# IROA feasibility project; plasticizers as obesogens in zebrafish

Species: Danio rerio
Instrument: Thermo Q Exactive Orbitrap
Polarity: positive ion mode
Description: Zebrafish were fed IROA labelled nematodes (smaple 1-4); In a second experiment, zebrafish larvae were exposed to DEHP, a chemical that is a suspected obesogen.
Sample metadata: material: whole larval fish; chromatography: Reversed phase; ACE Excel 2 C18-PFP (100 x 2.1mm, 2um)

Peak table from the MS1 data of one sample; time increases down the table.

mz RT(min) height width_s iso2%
74.060 7.61 1.2e5 9 -
91.524 7.61 1.2e5 13 -
204.122 7.61 6.4e4 2 -
218.984 7.61 5.2e4 83 -
154.052 7.61 4.3e4 2 -
111.522 7.62 5.2e4 14 -
171.065 7.63 5.0e4 2 -
195.099 7.63 3.7e4 4 -
264.141 7.64 8.2e4 2 -
90.550 7.64 6.7e4 3 -
83.517 7.64 5.1e4 3 -
257.147 7.64 5.1e4 1 -
123.049 7.64 3.6e4 1 -
100.529 7.64 5.7e4 2 -
225.109 7.64 5.6e4 2 -
313.162 7.65 1.6e5 2 -
97.028 7.65 5.9e4 4 -
70.514 7.65 5.4e4 3 -
163.116 7.65 5.1e4 2 -
246.072 7.65 2.7e5 2 -
193.100 7.65 1.7e5 1 -
81.014 7.65 6.2e4 3 -
144.048 7.65 9.7e4 1 -
235.106 7.65 7.5e4 2 -
173.079 7.65 6.5e4 2 -
80.016 7.65 3.5e4 1 -
147.099 7.66 2.4e5 2 -
181.096 7.66 2.1e5 2 -
292.067 7.66 1.9e5 2 -
75.030 7.66 1.8e5 1 -
200.104 7.66 1.7e5 2 -
422.237 7.66 1.6e5 1 -
227.079 7.66 1.4e5 2 -
164.561 7.66 1.2e5 2 -
152.098 7.66 1.1e5 2 -
229.091 7.66 1.0e5 2 -
117.066 7.66 5.0e4 2 -
153.105 7.66 2.9e5 2 -
119.071 7.66 2.8e5 2 -
163.095 7.66 2.7e5 2 -
153.053 7.66 2.5e5 2 -
168.571 7.66 2.3e5 2 -
197.101 7.66 2.2e5 2 -
117.057 7.66 2.0e5 2 -
148.057 7.66 2.0e5 2 -
146.091 7.66 1.6e5 2 -
224.111 7.66 1.4e5 2 -
138.091 7.66 1.2e5 2 -
252.078 7.66 1.1e5 2 -
168.121 7.66 1.0e5 2 -
84.057 7.66 8.3e4 2 -
461.188 7.66 8.1e4 1 -
358.204 7.66 4.5e4 2 -
124.076 7.66 3.7e4 2 -
430.259 7.66 2.2e5 2 -
124.083 7.66 1.6e5 2 -
119.089 7.66 1.1e5 3 -
248.123 7.66 1.0e5 2 -
154.087 7.66 1.0e5 1 -
215.802 7.66 8.8e4 2 -
168.093 7.66 7.8e4 2 -
676.312 7.66 4.3e4 2 -
232.130 7.67 2.2e5 2 -
108.536 7.67 1.9e5 3 -
453.241 7.67 1.2e5 2 -
445.222 7.67 1.0e5 2 -
91.542 7.67 7.2e4 3 -
260.098 7.67 1.4e5 2 -
211.117 7.67 1.4e5 2 -
83.536 7.67 9.5e4 4 -
73.532 7.67 7.8e4 1 -
77.999 7.67 7.2e4 2 -
89.507 7.67 2.5e5 3 -
395.409 7.67 1.4e5 46 -
227.129 7.67 1.4e5 2 -
113.036 7.67 9.8e4 4 -
469.206 7.67 7.5e4 2 -
90.505 7.67 7.1e4 3 -
110.009 7.67 5.6e4 3 -
84.064 7.68 2.6e5 1 -
132.809 7.68 2.2e5 69 -
193.142 7.68 7.6e4 2 -
198.710 7.68 2.2e5 67 -
97.991 7.68 1.5e5 59 -
74.060 7.68 1.7e5 10 -
79.520 7.68 7.0e4 5 -
299.145 7.68 5.9e4 1 -
147.031 7.68 4.5e4 181 -
244.129 7.69 1.0e5 2 -
236.110 7.69 5.8e4 2 -
108.517 7.69 4.8e4 2 -
257.147 7.69 6.7e4 1 -
156.042 7.70 2.5e5 49 -
111.522 7.70 5.5e4 13 -
281.135 7.70 7.8e4 2 -
70.514 7.70 4.2e4 1 -
77.999 7.70 5.7e4 5 -
195.099 7.70 3.8e4 6 -
124.076 7.71 2.2e5 2 -
83.037 7.71 7.2e4 2 -
